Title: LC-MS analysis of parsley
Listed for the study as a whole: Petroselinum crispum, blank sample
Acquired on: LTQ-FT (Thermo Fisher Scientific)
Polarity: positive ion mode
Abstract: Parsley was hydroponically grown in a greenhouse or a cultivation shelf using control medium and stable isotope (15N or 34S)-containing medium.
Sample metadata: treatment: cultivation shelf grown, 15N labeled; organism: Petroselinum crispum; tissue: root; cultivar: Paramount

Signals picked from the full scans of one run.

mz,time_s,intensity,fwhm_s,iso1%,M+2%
745.2762,3113,3.1e4,12,30,-
779.2027,3113,2.8e4,18,-,-
877.3027,3115,4.1e4,43,-,-
614.3148,3115,3.2e4,10,-,-
425.0924,3117,4.8e4,15,18,-
598.2703,3117,4.7e4,15,-,-
687.2278,3117,2.8e4,17,39,-
599.2670,3119,5.6e4,13,28,-
614.2938,3121,3.4e4,11,-,-
552.8668,3121,3.1e4,9,-,-
614.3350,3122,2.7e4,11,-,-
614.3271,3126,3.7e4,9,-,-
455.1681,3126,3.6e4,18,45,-
552.8962,3126,2.9e4,11,-,-
691.1195,3128,2.9e4,9,-,-
709.2486,3130,7.4e4,15,37,9
183.0862,3131,4.1e4,11,-,-
614.3158,3131,3.6e4,9,-,-
691.1024,3131,3.2e4,9,-,-
440.1628,3133,9.4e4,21,37,-
531.2517,3135,5.2e4,14,33,-
359.1571,3135,3.7e4,12,36,-
614.3063,3137,3.8e4,33,-,-
691.0915,3137,3.1e4,25,-,-
183.0858,3139,3.7e4,39,-,-
1169.3844,3143,2.5e4,16,63,-
552.8759,3145,3.2e4,28,-,-
709.2485,3155,9.3e4,17,45,10
614.2965,3155,3.3e4,25,-,-
691.0805,3155,2.9e4,22,-,-
552.8664,3155,2.9e4,13,-,-
849.2439,3160,6.8e4,21,43,12
679.2380,3162,1.1e5,17,45,-
689.2447,3166,4.0e4,21,35,-
490.1916,3170,6.5e4,14,-,-
491.1887,3170,6.4e4,17,26,-
569.2436,3172,5.1e4,12,28,-
495.1471,3172,4.1e4,19,20,-
511.1209,3172,2.9e4,19,28,-
552.8716,3176,3.0e4,10,-,-
739.2224,3176,3.0e4,14,28,-
940.0692,3178,3.2e4,12,76,-
939.8196,3180,2.5e4,12,111,-
679.2381,3184,7.1e4,17,-,-
485.2378,3184,5.5e4,19,30,-
614.3075,3184,3.7e4,14,-,-
183.0862,3184,3.3e4,21,-,-
552.8786,3184,3.2e4,14,-,-
1021.3177,3189,6.0e4,15,42,21
614.3182,3189,3.2e4,15,-,-
585.1810,3193,1.0e5,14,24,-
453.1388,3193,8.0e4,18,25,-
614.2984,3193,3.7e4,34,-,-
603.2042,3193,3.3e4,14,30,-
602.2077,3193,3.1e4,16,-,-
635.1602,3195,7.1e4,16,32,-
691.0833,3195,3.2e4,36,-,-
653.2225,3195,3.0e4,18,32,-
919.2648,3197,5.8e4,16,51,8
744.2788,3197,4.1e4,14,-,-
614.2857,3197,3.1e4,14,-,-
691.0699,3197,2.9e4,18,-,-
552.8599,3197,2.6e4,14,-,-
614.3169,3201,3.1e4,20,-,-
552.8852,3201,2.6e4,18,-,-
455.1681,3203,6.2e4,39,48,-
439.6568,3203,3.6e4,16,-,-
585.2388,3203,2.6e4,14,31,-
873.2962,3205,7.9e4,20,49,14
745.2340,3206,6.5e4,16,39,11
552.8771,3206,3.0e4,48,-,-
877.3031,3206,2.8e4,33,49,-
439.1550,3210,7.5e4,30,9,-
845.2648,3217,2.8e4,15,49,-
805.2184,3219,1.1e5,15,31,10
579.2557,3223,3.6e4,18,54,-
614.2810,3223,3.5e4,16,-,-
183.0863,3223,3.2e4,40,-,-
691.0612,3223,3.1e4,11,-,-
552.8528,3223,2.8e4,11,-,-
663.1974,3226,1.0e5,14,27,-
1120.0614,3226,1.0e5,14,191,-
439.3569,3226,9.2e4,14,32,-
1038.5339,3226,5.9e4,14,128,-
607.7556,3226,5.9e4,18,63,-
795.4525,3226,3.6e4,14,46,-
633.3996,3226,2.9e4,14,41,-
958.0052,3226,2.8e4,9,44,-
691.0983,3228,3.1e4,28,-,-
614.3072,3230,3.5e4,55,-,-
614.2998,3232,3.2e4,43,-,-
835.3545,3232,2.7e4,13,39,-
691.0883,3235,2.9e4,52,-,-
455.1682,3237,2.6e4,42,-,-
614.2917,3239,3.3e4,15,-,-
691.0748,3239,2.8e4,15,-,-
552.8641,3239,2.7e4,17,-,-
745.2331,3243,1.1e5,15,43,9
183.0861,3249,3.1e4,34,8,-
651.2855,3258,6.1e4,17,36,-
183.0857,3260,2.9e4,51,-,-
417.2295,3264,7.5e4,12,22,-
845.2649,3264,2.7e4,17,54,18
745.2752,3270,4.8e4,12,32,10
614.3106,3270,2.7e4,8,-,-
777.3021,3272,3.3e4,12,28,-
614.2929,3276,3.0e4,26,-,-
691.0764,3276,2.8e4,10,-,-
552.8669,3276,2.6e4,26,-,-
585.2388,3280,4.8e4,14,23,-
415.1185,3282,6.0e4,19,25,-
614.3214,3284,3.2e4,11,-,-
552.8898,3284,2.7e4,28,-,-
669.2173,3286,6.1e4,16,42,10
819.2839,3290,7.4e4,22,40,-
614.3073,3290,3.0e4,12,-,-
552.8775,3290,2.7e4,18,-,-
691.0933,3290,2.6e4,16,-,-
439.1550,3291,6.2e4,34,40,-
568.2468,3291,5.7e4,14,-,-
613.2748,3291,3.4e4,16,-,-
857.3010,3293,2.7e4,16,46,-
183.0863,3295,3.1e4,40,-,-
541.2489,3297,3.7e4,26,29,-
614.3103,3297,3.2e4,15,-,-
775.2863,3297,2.7e4,24,-,-
821.3000,3298,5.2e4,36,40,10
691.1000,3298,2.7e4,13,-,-
1005.2653,3302,6.0e4,14,50,20
744.2784,3306,2.7e4,14,-,-
691.0838,3308,2.7e4,27,-,-
614.3310,3313,2.5e4,6,-,-
831.2335,3317,4.0e4,15,45,11
613.2747,3319,5.5e4,23,29,-
521.2897,3321,3.3e4,13,28,-
183.0861,3321,2.9e4,27,15,-
857.3005,3329,1.0e5,24,51,14
614.3152,3334,2.8e4,17,-,-
653.3012,3338,4.2e4,13,28,-
569.2437,3342,3.4e4,15,26,-
183.0862,3347,2.8e4,15,-,-
831.2334,3349,1.2e5,15,40,11
614.2914,3353,2.8e4,23,-,-
587.2543,3357,2.9e4,23,24,-
183.0857,3357,2.5e4,13,11,-
583.2233,3359,3.3e4,21,36,-
802.2925,3361,4.0e4,21,-,-
1106.5740,3361,3.5e4,15,107,55
521.2898,3361,3.5e4,15,31,-
927.4945,3361,3.4e4,15,61,18
614.3022,3361,3.0e4,13,-,-
552.8729,3361,2.5e4,23,-,-
614.3229,3368,3.0e4,13,-,-
552.8946,3368,2.5e4,10,-,-
614.3129,3372,2.8e4,23,-,-
743.2598,3378,6.2e4,29,36,-
479.1544,3378,4.7e4,17,24,-
559.1444,3385,4.6e4,26,-,-
627.2490,3385,4.3e4,14,31,-
395.0971,3389,3.6e4,24,-,-
614.3013,3391,3.2e4,37,-,-
455.2404,3392,5.5e4,21,27,-
801.2961,3394,2.8e4,14,-,-
614.2728,3396,3.4e4,15,-,-
183.0859,3396,2.9e4,66,-,-
795.4529,3396,2.8e4,12,57,17
552.8474,3396,2.8e4,15,-,-
975.5307,3397,4.3e4,12,47,-
974.5324,3397,4.0e4,14,-,-
439.3569,3397,3.6e4,12,34,-
614.2868,3397,2.6e4,7,-,-
437.2298,3399,3.9e4,30,25,-
691.0588,3399,2.9e4,10,-,-
773.2649,3403,9.9e4,13,44,-
761.2709,3403,8.4e4,19,36,-
614.2907,3413,2.7e4,12,-,-
539.2745,3415,2.7e4,37,30,-
745.2753,3419,4.1e4,21,39,7
614.2828,3426,2.5e4,13,-,-
585.2386,3430,3.3e4,21,22,9
183.0862,3432,2.6e4,44,-,-
775.2864,3436,1.1e5,37,34,10
379.2737,3447,3.5e4,14,24,-
455.2536,3449,3.4e4,13,23,-
653.3013,3451,5.2e4,15,34,9
583.2646,3453,3.2e4,15,30,-
552.8475,3454,2.9e4,22,-,-
691.0551,3454,2.8e4,9,-,-
651.2863,3458,3.1e4,11,28,-
614.2625,3458,3.0e4,13,-,-
691.0442,3458,2.6e4,11,-,-
801.2971,3461,4.4e4,16,-,-
614.2949,3461,3.3e4,25,-,-
802.2610,3461,2.9e4,14,-,-
614.2733,3464,3.4e4,16,-,-
183.0859,3465,2.6e4,36,-,-
691.0627,3468,2.6e4,14,-,-
614.2811,3470,2.6e4,18,-,-
691.0706,3474,2.5e4,27,-,-
601.2701,3476,2.9e4,16,28,-
